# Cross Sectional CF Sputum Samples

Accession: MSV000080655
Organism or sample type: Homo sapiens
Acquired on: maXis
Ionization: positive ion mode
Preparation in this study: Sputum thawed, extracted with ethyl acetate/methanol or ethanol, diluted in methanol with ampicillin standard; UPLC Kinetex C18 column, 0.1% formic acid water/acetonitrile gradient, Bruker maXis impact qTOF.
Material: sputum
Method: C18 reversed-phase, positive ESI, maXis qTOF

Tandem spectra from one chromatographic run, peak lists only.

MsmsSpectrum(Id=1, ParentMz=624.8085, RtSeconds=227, peaks=[(247.0936, 100), (185.1416, 51), (622.0250, 36), (120.0515, 21), (86.0598, 18), (371.1664, 12), (394.1704, 12), (249.0911, 12), (589.2861, 12), (574.3594, 11), (303.1520, 11), (129.0681, 10), (130.0314, 10), (381.2533, 10)])

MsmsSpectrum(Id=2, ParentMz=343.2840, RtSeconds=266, peaks=[(240.2149, 100), (241.2171, 19), (183.1492, 16), (109.0668, 8), (123.0863, 6), (97.0664, 5), (81.0285, 5), (165.1348, 5), (104.9995, 4), (223.0395, 4), (153.1426, 4), (143.0586, 3), (144.1117, 3)])

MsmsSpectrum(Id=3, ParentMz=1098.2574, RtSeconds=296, peaks=[(358.1605, 100), (437.1874, 29), (359.1664, 17), (471.2523, 14), (472.2564, 13), (149.1435, 7), (188.9766, 6), (204.0634, 6), (468.3022, 6), (332.1472, 6), (513.3058, 6), (683.3559, 6), (564.1339, 6), (682.1456, 6)])

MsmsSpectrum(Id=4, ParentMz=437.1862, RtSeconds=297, peaks=[(437.1863, 100), (303.1044, 11), (119.0522, 7), (275.1654, 4), (268.2445, 3), (335.2616, 3), (231.1012, 3), (127.1619, 3), (192.0667, 3), (385.1685, 3), (417.3867, 3), (129.0248, 3), (98.0268, 3), (173.1032, 3)])

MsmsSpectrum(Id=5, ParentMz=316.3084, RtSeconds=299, peaks=[(316.3092, 100), (149.0319, 38), (106.0522, 19), (104.9986, 13), (86.9969, 13), (107.0545, 12), (88.0367, 12), (128.0266, 11), (298.2981, 10), (103.0213, 9), (106.0052, 9), (185.0695, 9), (221.8002, 9), (109.0300, 9)])

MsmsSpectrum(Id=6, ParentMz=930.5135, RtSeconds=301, peaks=[(516.3005, 100), (358.1619, 56), (725.5530, 52), (518.3275, 34), (517.3016, 30), (341.1368, 28), (471.2551, 25), (359.1631, 24), (437.1859, 21), (184.0473, 20), (726.5408, 19), (104.0752, 17), (201.1458, 16), (517.3597, 16)])

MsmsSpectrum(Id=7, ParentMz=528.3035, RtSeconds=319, peaks=[(340.2762, 100), (339.2777, 42), (469.2588, 40), (341.2819, 40), (93.0320, 38), (387.2778, 28), (388.2769, 28), (471.2431, 28), (107.0520, 27), (146.9546, 26), (203.1613, 25), (98.0662, 24), (389.2900, 23), (145.0777, 23)])

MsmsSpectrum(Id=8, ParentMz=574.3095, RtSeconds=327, peaks=[(389.2946, 100), (184.0508, 35), (390.2950, 22), (93.0329, 20), (105.0350, 19), (119.0528, 18), (121.0682, 17), (133.0701, 16), (389.3499, 15), (189.1352, 13), (105.0757, 11), (109.0737, 11), (120.0137, 11), (147.0925, 10)])

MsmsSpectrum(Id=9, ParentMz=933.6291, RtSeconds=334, peaks=[(496.3328, 100), (497.3303, 33), (498.3360, 22), (544.3317, 21), (486.2522, 16), (184.0489, 14), (478.3167, 11), (509.3591, 10), (104.0874, 10), (86.0609, 9), (421.2256, 9), (797.7674, 9), (472.7103, 8), (499.3365, 8)])

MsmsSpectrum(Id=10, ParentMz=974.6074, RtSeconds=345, peaks=[(490.3249, 100), (341.2927, 77), (482.3186, 41), (725.5580, 23), (491.3250, 22), (342.2978, 20), (184.0473, 18), (464.3099, 15), (483.3150, 13), (492.3287, 12), (508.3752, 12), (466.3152, 9), (726.5630, 8), (472.3071, 8)])

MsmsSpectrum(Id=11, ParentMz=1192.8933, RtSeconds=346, peaks=[(184.0492, 100), (703.5707, 89), (704.5723, 44), (705.5769, 17), (725.5507, 17), (185.0532, 10), (341.2870, 9), (768.5850, 8), (534.3779, 7), (706.5801, 7), (726.5507, 7), (495.3480, 6), (109.9037, 6), (702.2913, 6)])

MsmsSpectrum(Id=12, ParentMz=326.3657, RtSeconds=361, peaks=[(326.3657, 100), (186.1989, 50), (184.1829, 10), (186.2317, 7), (187.2020, 6), (163.1353, 5), (160.0694, 5), (171.0611, 5), (193.9283, 5), (147.0482, 4), (120.0181, 4), (119.0593, 4), (200.0505, 4), (187.0873, 4)])

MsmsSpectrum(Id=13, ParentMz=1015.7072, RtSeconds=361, peaks=[(550.3797, 100), (551.3848, 39), (184.0498, 30), (547.3549, 24), (552.3875, 23), (726.5585, 20), (524.3668, 18), (725.5535, 18), (532.3769, 13), (546.3442, 13), (532.6077, 12), (510.3873, 11), (468.3249, 10), (185.0560, 9)])

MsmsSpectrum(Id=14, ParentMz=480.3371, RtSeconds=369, peaks=[(308.3175, 100), (326.3288, 28), (309.3239, 28), (98.9445, 25), (462.3170, 17), (407.3028, 16), (327.3310, 12), (104.0737, 11), (477.3029, 11), (159.0546, 10), (154.9824, 10), (180.9917, 10), (480.3362, 10), (184.0484, 9)])

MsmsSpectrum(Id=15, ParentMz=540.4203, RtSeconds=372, peaks=[(270.2640, 100), (540.4230, 31), (169.0618, 23), (271.2680, 22), (184.0497, 21), (170.0658, 12), (197.0605, 11), (155.0836, 9), (187.0764, 9), (104.0732, 8), (497.2880, 8), (256.2494, 8), (297.1534, 8), (102.0572, 8)])

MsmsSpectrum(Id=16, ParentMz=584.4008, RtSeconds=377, peaks=[(525.3259, 100), (526.3284, 62), (104.0725, 30), (523.3087, 26), (501.3749, 19), (523.3464, 17), (502.3795, 16), (288.2719, 16), (86.0616, 14), (110.0457, 13), (301.2758, 12), (173.1976, 12), (290.0502, 12), (125.0318, 12)])

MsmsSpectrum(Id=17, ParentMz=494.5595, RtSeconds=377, peaks=[(494.5595, 100), (270.3000, 11), (413.3143, 10), (184.0500, 5), (226.2311, 4), (110.0374, 4), (321.0804, 4), (463.2040, 3), (225.1260, 3), (413.3962, 3), (387.7442, 3), (189.0260, 3), (141.0468, 3), (145.0466, 3)])

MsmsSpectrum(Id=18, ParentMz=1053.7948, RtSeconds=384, peaks=[(725.5560, 100), (726.5582, 35), (727.5567, 21), (725.6372, 18), (667.4839, 16), (666.4791, 11), (133.0334, 10), (427.2777, 10), (585.5530, 9), (750.4239, 9), (614.2438, 9), (876.7209, 9), (165.8972, 9), (746.6440, 8)])

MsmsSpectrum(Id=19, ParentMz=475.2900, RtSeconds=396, peaks=[(251.0289, 100), (307.0943, 94), (363.1609, 40), (364.1613, 30), (252.0292, 17), (308.0978, 11), (363.2374, 10), (251.0670, 8), (419.2207, 8), (185.0983, 8), (309.0984, 7), (153.0000, 7), (170.9920, 7), (228.2630, 7)])

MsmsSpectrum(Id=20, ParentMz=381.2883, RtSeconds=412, peaks=[(109.0667, 100), (224.1308, 38), (239.1277, 36), (110.0708, 35), (223.1378, 35), (129.0276, 31), (132.0628, 31), (95.0509, 29), (151.1244, 26), (169.0130, 26), (321.1624, 25), (250.2354, 24), (255.1243, 24), (120.0748, 24)])

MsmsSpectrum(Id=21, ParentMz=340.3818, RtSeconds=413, peaks=[(340.3832, 100), (324.3027, 11), (284.2802, 10), (284.8058, 7), (296.1572, 7), (257.1125, 6), (149.0442, 6), (149.1049, 6), (200.1068, 6), (241.1210, 6), (241.2537, 6), (86.0222, 5), (237.2407, 5), (103.0372, 5)])

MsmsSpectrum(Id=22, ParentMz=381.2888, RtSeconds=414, peaks=[(133.0702, 100), (242.2648, 86), (109.0669, 78), (120.0509, 59), (243.2684, 58), (182.1762, 57), (241.1582, 54), (172.1109, 52), (179.1537, 52), (157.0652, 51), (95.0493, 50), (190.0690, 50), (323.2395, 50), (111.0431, 47)])

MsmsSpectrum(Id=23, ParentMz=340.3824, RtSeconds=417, peaks=[(340.3811, 100), (338.3284, 28), (215.1036, 17), (296.1474, 15), (78.8974, 12), (214.0784, 10), (285.1076, 10), (139.9884, 9), (281.1036, 9), (255.1082, 9), (177.0997, 8), (264.8366, 8), (136.8351, 8), (204.2596, 8)])

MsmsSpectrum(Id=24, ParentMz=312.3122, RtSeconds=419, peaks=[(312.3121, 100), (100.0434, 17), (104.9982, 15), (98.0603, 14), (149.0398, 14), (246.7720, 14), (174.9681, 13), (122.0634, 12), (131.0569, 12), (295.1542, 12), (197.1058, 11), (228.1096, 11), (285.2820, 11), (224.2168, 11)])

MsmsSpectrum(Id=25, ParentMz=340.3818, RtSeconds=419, peaks=[(340.3811, 100), (338.3330, 12), (105.0186, 9), (93.0377, 8), (78.0007, 8), (187.0872, 8), (228.2057, 8), (321.3224, 8), (238.2244, 7), (296.1440, 7), (81.0297, 7), (263.1405, 7), (191.0842, 6), (236.2187, 6)])

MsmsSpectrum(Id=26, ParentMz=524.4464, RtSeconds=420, peaks=[(522.5895, 100), (283.2453, 18), (184.0521, 14), (270.2646, 13), (506.5156, 11), (250.2368, 11), (298.3255, 11), (284.2502, 10), (165.9663, 9), (264.2530, 9), (93.0320, 8), (521.3518, 8), (206.0992, 8), (270.3080, 8)])

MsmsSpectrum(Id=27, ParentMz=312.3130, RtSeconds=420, peaks=[(312.3127, 100), (189.0941, 17), (106.0298, 16), (192.9246, 16), (108.0584, 15), (188.0512, 15), (149.0319, 14), (203.1528, 14), (104.9983, 13), (269.1342, 13), (96.0444, 13), (121.0749, 12), (231.1086, 12), (162.0881, 12)])

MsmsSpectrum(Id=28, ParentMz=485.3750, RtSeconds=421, peaks=[(485.3746, 100), (483.5227, 11), (297.1765, 8), (353.2271, 8), (427.3270, 8), (259.0674, 8), (145.0730, 7), (101.0263, 7), (206.0537, 7), (299.0476, 7), (483.5651, 6), (170.0900, 6), (211.0581, 6), (227.1888, 6)])

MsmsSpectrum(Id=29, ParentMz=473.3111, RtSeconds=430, peaks=[(361.1829, 100), (305.1163, 66), (249.0509, 33), (362.1891, 29), (417.2462, 22), (306.1218, 15), (250.0489, 9), (363.1870, 8), (244.2499, 8), (307.0965, 8), (471.3132, 8), (245.2476, 7), (361.2396, 7), (147.0893, 7)])

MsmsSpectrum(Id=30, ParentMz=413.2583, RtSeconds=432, peaks=[(413.2573, 100), (301.1265, 75), (188.9922, 43), (302.1183, 28), (303.1315, 22), (190.9965, 22), (291.1788, 18), (112.9665, 18), (215.2029, 18), (302.1564, 16), (147.0820, 15), (411.4785, 14), (150.0654, 14), (168.0322, 14)])

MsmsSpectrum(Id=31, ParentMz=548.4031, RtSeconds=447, peaks=[(376.3829, 100), (377.3857, 42), (394.3914, 33), (548.3956, 25), (530.3926, 13), (395.4000, 13), (154.9817, 13), (474.3588, 12), (509.3162, 10), (374.3704, 9), (107.0520, 9), (394.4629, 9), (517.5665, 9), (179.0870, 8)])

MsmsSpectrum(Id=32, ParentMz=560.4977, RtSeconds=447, peaks=[(560.4971, 100), (104.0737, 31), (558.4806, 23), (124.9673, 18), (558.5076, 12), (224.0622, 12), (171.2224, 11), (79.0123, 10), (184.0494, 10), (165.0608, 10), (530.8109, 9), (185.0479, 9), (185.0857, 9), (503.2891, 9)])

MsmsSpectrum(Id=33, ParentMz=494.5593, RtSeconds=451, peaks=[(494.5579, 100), (184.0507, 11), (492.5296, 7), (465.2280, 7), (270.2978, 6), (80.0266, 6), (242.2657, 5), (104.0728, 5), (112.0930, 5), (156.9377, 4), (86.0571, 4), (178.1488, 4), (224.8006, 4), (438.2360, 4)])

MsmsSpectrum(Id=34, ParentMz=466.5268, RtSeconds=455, peaks=[(466.5283, 100), (112.9660, 20), (341.2928, 19), (242.2683, 17), (64.9953, 9), (85.0636, 8), (124.9626, 7), (464.5159, 7), (417.3536, 7), (171.0061, 7), (184.0509, 7), (214.2308, 7), (255.0665, 7), (440.2104, 7)])

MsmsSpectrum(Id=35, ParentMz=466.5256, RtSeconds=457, peaks=[(466.5273, 100), (341.2903, 41), (112.9688, 13), (168.9991, 13), (126.9857, 12), (99.0828, 12), (114.9723, 11), (187.0108, 11), (319.1091, 11), (202.0036, 11), (238.0492, 11), (364.1826, 10), (110.0371, 10), (365.1202, 10)])

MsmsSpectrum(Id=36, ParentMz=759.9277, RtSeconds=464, peaks=[(184.0496, 100), (204.0643, 69), (292.0864, 59), (274.0770, 58), (366.1268, 56), (520.5017, 37), (168.0418, 26), (521.5046, 23), (264.2529, 22), (185.0536, 21), (367.1303, 20), (502.4907, 18), (757.5419, 17), (538.5198, 15)])
